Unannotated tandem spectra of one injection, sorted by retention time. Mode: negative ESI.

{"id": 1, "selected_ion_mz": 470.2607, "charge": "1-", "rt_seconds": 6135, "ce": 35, "data": [[426.3529, 999], [451.2670, 346], [452.3334, 280], [455.2789, 90], [453.4226, 67], [385.7590, 41], [396.4132, 31], [427.4323, 27], [425.2578, 25], [449.4285, 22], [339.2049, 21]]}

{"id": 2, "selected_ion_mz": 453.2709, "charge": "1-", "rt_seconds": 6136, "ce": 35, "data": [[407.3624, 999], [435.0103, 42]]}

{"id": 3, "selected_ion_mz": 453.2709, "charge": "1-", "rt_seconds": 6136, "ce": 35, "data": [[408.4615, 999], [436.1316, 30], [435.3309, 25]]}

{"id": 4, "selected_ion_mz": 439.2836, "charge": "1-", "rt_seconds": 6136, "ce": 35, "data": [[421.3326, 999], [377.4392, 150], [423.1595, 148], [382.2207, 144], [285.2498, 118], [411.3301, 109], [394.8947, 81], [393.4227, 79], [437.3457, 65], [381.4552, 64], [367.4294, 56], [434.1591, 55], [365.0536, 44], [217.2618, 43], [283.2418, 40], [304.2965, 39], [391.6944, 30], [314.1738, 29]]}

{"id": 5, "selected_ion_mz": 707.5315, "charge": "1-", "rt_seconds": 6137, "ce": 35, "data": [[299.3118, 999], [690.7086, 851], [300.2368, 668], [689.7452, 619], [654.6812, 575], [691.7491, 335], [636.4050, 327], [670.5965, 283], [648.6490, 272], [662.3372, 263], [635.0069, 226], [644.3233, 207], [548.0640, 195], [352.0789, 193], [463.8606, 184], [456.4654, 161], [508.2886, 159], [693.6413, 150]]}

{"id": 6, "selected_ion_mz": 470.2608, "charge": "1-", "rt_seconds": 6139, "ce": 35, "data": [[426.4336, 999], [451.3551, 589], [425.7350, 209], [452.5044, 197], [455.4113, 89], [453.7087, 49], [424.4679, 38]]}

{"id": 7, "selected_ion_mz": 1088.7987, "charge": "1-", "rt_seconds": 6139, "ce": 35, "data": [[1043.6864, 999], [1042.7612, 717], [461.4429, 195], [699.6184, 179], [758.6462, 160], [759.5966, 148], [1071.8879, 132], [712.3069, 100], [787.3137, 98], [1015.6172, 92], [1031.2350, 88], [876.3971, 83], [803.4773, 66], [543.4108, 60], [716.0065, 55], [821.6158, 55], [583.2344, 49], [857.3987, 46]]}

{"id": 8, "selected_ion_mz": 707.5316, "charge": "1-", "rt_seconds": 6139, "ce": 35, "data": [[689.7715, 999], [299.2828, 958], [690.5922, 427], [672.5297, 366], [300.3027, 365], [654.6158, 348], [665.3035, 206], [456.4998, 196], [691.7014, 158], [382.1651, 155], [453.1358, 146], [432.0688, 145], [664.5273, 132], [646.0539, 111], [573.7590, 103], [661.7308, 81], [698.2067, 67], [662.5779, 65]]}

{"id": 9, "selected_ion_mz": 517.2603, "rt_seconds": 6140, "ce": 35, "data": [[463.3467, 999], [499.5070, 193], [501.4750, 140], [503.5155, 93], [473.5603, 91], [471.3873, 64], [475.4883, 50], [500.5413, 49], [389.4756, 42], [474.6952, 28], [511.3824, 23], [459.5529, 22], [461.4805, 21]]}

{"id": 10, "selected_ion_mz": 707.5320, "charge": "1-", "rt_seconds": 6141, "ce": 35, "data": [[653.5499, 999], [663.1953, 924], [689.4719, 634], [661.0203, 524], [671.3286, 454], [529.9473, 418], [688.7882, 260], [591.7108, 199], [387.1487, 179], [611.5516, 171], [524.2335, 142], [669.4265, 141], [623.4952, 127], [690.2779, 115], [559.5964, 111], [509.4692, 103], [646.3325, 103], [675.1117, 89]]}

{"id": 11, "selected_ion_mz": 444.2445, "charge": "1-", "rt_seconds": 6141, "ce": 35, "data": [[387.3852, 999], [408.4819, 787], [425.4745, 764], [400.3369, 717], [388.7673, 418], [401.4057, 360], [381.3134, 317], [356.3627, 307], [286.0154, 306], [413.2971, 303], [359.3292, 250], [426.2272, 211], [437.0477, 197], [386.4102, 191], [369.3849, 175], [398.0806, 172], [357.3707, 172], [353.3134, 162]]}

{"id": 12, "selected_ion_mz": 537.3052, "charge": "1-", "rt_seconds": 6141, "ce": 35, "data": [[519.5117, 999], [521.4542, 695], [475.6832, 547], [522.3018, 523], [469.5392, 274], [520.7392, 267], [391.3683, 241], [517.5152, 204], [440.4233, 200], [479.5042, 159], [467.3793, 156], [431.2023, 125], [496.5750, 112], [343.4045, 105], [359.3922, 99], [457.4501, 98], [283.3109, 97], [295.0799, 87]]}

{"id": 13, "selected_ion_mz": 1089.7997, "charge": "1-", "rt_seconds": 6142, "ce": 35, "data": [[1043.7712, 999], [759.7382, 375], [1074.1475, 257], [758.8875, 125], [1004.4443, 107], [849.7552, 98], [713.2042, 97], [944.8224, 88], [1081.1339, 85], [519.3058, 84], [929.6039, 83], [1002.1329, 82], [790.0328, 81], [819.8524, 71], [1030.1284, 71], [1071.5298, 63], [1054.8751, 52], [800.3385, 49]]}

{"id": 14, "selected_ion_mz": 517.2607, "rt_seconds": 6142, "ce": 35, "data": [[463.4857, 999], [499.5164, 475], [473.3807, 320], [475.3264, 106], [501.4954, 99], [265.1205, 73], [474.5674, 58], [455.4416, 56], [503.5082, 49], [502.4818, 42], [371.4420, 41], [500.5817, 41], [511.3914, 36], [481.0982, 29], [231.1941, 28], [365.3011, 26], [515.3977, 26], [377.6691, 22]]}

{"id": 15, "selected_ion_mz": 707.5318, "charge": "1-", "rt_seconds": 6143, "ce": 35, "data": [[299.3628, 999], [653.4923, 532], [690.0052, 186], [662.9775, 182], [689.2150, 180], [671.3963, 137], [391.2137, 117], [661.1683, 78], [536.9636, 67], [501.6623, 59], [406.4098, 55], [677.9534, 49], [604.9797, 46], [651.6703, 44], [635.5126, 43], [670.5755, 42], [606.0887, 42], [521.6232, 39]]}

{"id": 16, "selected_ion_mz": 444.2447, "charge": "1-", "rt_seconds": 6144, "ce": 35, "data": [[387.2467, 999], [408.4266, 677], [407.4223, 432], [425.3838, 404], [426.4124, 348], [399.4232, 343], [398.3951, 340], [397.1056, 327], [388.3608, 304], [415.4573, 283], [354.2253, 225], [400.3100, 192], [217.2707, 179], [381.8976, 171], [225.2707, 155], [276.3249, 129], [344.3320, 128], [180.0250, 119]]}

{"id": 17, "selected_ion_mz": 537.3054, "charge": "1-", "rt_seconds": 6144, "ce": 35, "data": [[521.4244, 999], [519.3140, 666], [493.4789, 271], [283.1821, 185], [475.8002, 155], [421.4571, 108], [522.2862, 106], [272.2838, 102], [492.5675, 89], [469.2989, 86], [267.1706, 85], [359.2256, 81], [406.3645, 72], [347.0270, 69], [517.3328, 65], [519.9763, 64], [509.5042, 60], [369.3011, 60]]}

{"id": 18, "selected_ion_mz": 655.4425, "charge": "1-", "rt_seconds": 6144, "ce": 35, "data": [[609.4849, 999], [389.3109, 750], [601.3179, 480], [387.4245, 403], [639.5208, 301], [611.5706, 286], [637.5538, 284], [325.2363, 165], [619.8669, 145], [636.8644, 137], [619.0309, 134], [610.5239, 131], [623.3327, 116], [597.3711, 112], [638.5767, 105], [407.0358, 103], [599.5196, 94], [640.7341, 94]]}

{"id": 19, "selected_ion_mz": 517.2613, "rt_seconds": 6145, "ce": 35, "data": [[463.4304, 999], [499.3932, 244], [473.3231, 169], [501.3646, 110], [475.2964, 60], [489.3819, 56], [357.4435, 37], [502.2746, 35], [485.4388, 34], [476.4890, 32], [500.7355, 30], [474.3411, 29], [437.2230, 25], [503.4349, 24], [363.2954, 22], [490.2460, 21]]}

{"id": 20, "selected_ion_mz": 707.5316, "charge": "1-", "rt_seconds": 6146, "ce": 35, "data": [[653.4294, 999], [689.4552, 970], [661.3520, 340], [669.4226, 244], [647.9381, 236], [663.2540, 216], [664.0225, 216], [451.3327, 203], [537.3178, 135], [589.2008, 135], [297.3637, 120], [671.3925, 115], [545.6388, 108], [495.3792, 104], [684.1167, 104], [405.3654, 98], [643.8601, 96], [635.3343, 94]]}

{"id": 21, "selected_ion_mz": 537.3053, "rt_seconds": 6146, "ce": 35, "data": [[521.5318, 999], [519.2845, 879], [493.3102, 403], [282.9926, 262], [435.5123, 253], [522.5680, 213], [499.3264, 177], [479.6600, 175], [267.1942, 165], [535.1319, 105], [287.3187, 99], [517.3575, 96], [399.3904, 85], [489.0895, 85], [491.8540, 85], [409.3663, 79], [447.7531, 78], [449.5461, 73]]}

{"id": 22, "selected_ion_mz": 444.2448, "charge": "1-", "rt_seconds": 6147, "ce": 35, "data": [[425.4478, 999], [387.3485, 836], [426.4590, 559], [408.3936, 517], [407.2578, 428], [398.1326, 319], [388.2885, 318], [439.3838, 272], [400.4211, 245], [354.1877, 125], [274.1831, 115], [356.9737, 112], [428.3501, 104], [330.6636, 102], [318.3536, 94], [412.7438, 88], [345.1591, 87], [354.8936, 86]]}

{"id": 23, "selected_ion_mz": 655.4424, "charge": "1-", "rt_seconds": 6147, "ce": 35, "data": [[609.3367, 999], [601.4235, 526], [599.4386, 440], [387.4055, 412], [639.6630, 380], [637.5516, 356], [611.4872, 354], [401.4597, 178], [583.5213, 176], [595.2763, 102], [395.4382, 87], [371.2906, 80], [550.8751, 78], [507.4398, 75], [376.3266, 72], [412.4269, 66], [343.3612, 62], [308.0884, 59]]}

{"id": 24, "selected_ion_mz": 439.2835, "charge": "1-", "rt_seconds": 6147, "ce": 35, "data": [[397.4467, 999], [423.4189, 784], [422.7111, 779], [395.1798, 530], [403.3816, 252], [347.0865, 196], [407.4502, 172], [347.7219, 143], [353.4273, 111], [288.1959, 94], [401.1161, 93], [355.3149, 89], [420.8737, 70], [371.2729, 67], [413.2951, 62], [299.2329, 59], [214.2622, 55], [209.0654, 44]]}

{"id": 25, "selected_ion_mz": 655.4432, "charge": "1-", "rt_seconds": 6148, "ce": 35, "data": [[389.3272, 999], [609.4041, 972], [637.4301, 717], [601.5887, 414], [623.3733, 261], [591.7866, 248], [610.9818, 177], [599.8542, 167], [407.3939, 164], [453.7037, 162], [619.3140, 151], [313.2924, 148], [640.6083, 134], [639.5511, 122], [473.4685, 105], [508.6147, 104], [583.6119, 90], [499.6726, 77]]}

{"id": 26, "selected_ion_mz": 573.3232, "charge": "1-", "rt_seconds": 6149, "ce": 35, "data": [[519.4617, 999], [555.4019, 40], [529.4387, 23]]}

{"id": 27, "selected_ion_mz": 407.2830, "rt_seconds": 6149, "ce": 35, "data": [[389.3630, 999]]}

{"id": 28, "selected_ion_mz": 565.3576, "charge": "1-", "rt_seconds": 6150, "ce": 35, "data": [[519.5972, 999], [521.4754, 617], [547.6219, 599], [269.1022, 346], [271.0886, 333], [447.3590, 328], [505.6960, 228], [529.5410, 204], [533.4496, 160], [433.3887, 143], [279.0767, 137], [327.3174, 125], [535.7488, 115], [546.3168, 115], [431.1634, 90], [561.5331, 88], [522.2881, 82], [537.8798, 82]]}

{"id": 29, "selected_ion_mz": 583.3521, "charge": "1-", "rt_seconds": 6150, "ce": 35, "data": [[565.7787, 999], [565.0331, 994], [481.6800, 401], [531.3279, 339], [515.7919, 334], [285.9920, 306], [521.7159, 303], [540.2924, 290], [386.1918, 267], [505.5228, 253], [517.5073, 242], [527.2117, 222], [419.3285, 218], [539.4024, 214], [391.1693, 211], [551.5132, 211], [493.5242, 205], [497.3978, 187]]}

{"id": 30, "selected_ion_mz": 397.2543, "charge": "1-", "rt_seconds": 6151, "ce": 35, "data": [[379.3418, 999], [353.4387, 507], [335.3015, 241], [377.2948, 195], [351.2192, 193], [358.9977, 148], [267.3135, 123], [361.1436, 118], [317.2160, 99], [378.3874, 95], [329.2886, 94], [352.7122, 73], [354.2032, 73], [332.9414, 61], [250.9263, 59], [292.8708, 54], [350.2266, 48], [369.0150, 37]]}

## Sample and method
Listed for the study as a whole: Petroselinum crispum, blank sample
MS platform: LTQ-FT (Thermo Fisher Scientific)
Sample: tissue: root; organism: Petroselinum crispum; cultivar: Paramount; treatment: cultivation shelf grown, 15N labeled
Study: LC-MS analysis of parsley
Accession: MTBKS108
